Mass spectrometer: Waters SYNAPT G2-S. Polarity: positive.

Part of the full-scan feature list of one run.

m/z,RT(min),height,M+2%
253.224,22.62,4.1e2,-
424.196,22.62,3.9e2,-
618.340,22.62,3.8e2,-
321.125,22.62,3.7e2,-
474.462,22.64,5.0e2,-
407.182,22.64,4.9e2,-
681.482,22.64,3.2e2,-
600.460,22.65,3.4e2,-
373.180,22.65,2.9e2,-
782.136,22.67,5.9e2,-
356.065,22.67,5.2e2,-
366.407,22.67,4.2e2,-
310.197,22.67,3.2e2,-
354.279,22.67,2.9e2,-
348.084,22.67,2.8e2,-
326.961,22.69,4.6e2,-
472.441,22.69,4.3e2,-
664.451,22.69,2.9e2,-
261.075,22.71,4.0e2,-
313.155,22.71,3.6e2,-
571.592,22.71,3.4e2,-
387.093,22.72,3.1e2,-
614.475,22.72,2.9e2,-
169.964,22.74,5.1e2,-
376.351,22.74,4.9e2,-
420.236,22.74,4.7e2,-
346.342,22.74,4.0e2,-
725.221,22.74,3.9e2,-
351.149,22.74,3.1e2,-
375.208,22.74,3.0e2,-
570.448,22.74,2.9e2,-
639.271,22.74,2.8e2,-
415.146,22.76,4.5e2,-
621.386,22.76,3.8e2,-
403.105,22.76,3.6e2,-
351.112,22.76,3.4e2,-
666.578,22.76,3.3e2,-
783.141,22.76,3.3e2,-
242.280,22.76,3.0e2,-
430.433,22.76,3.0e2,-
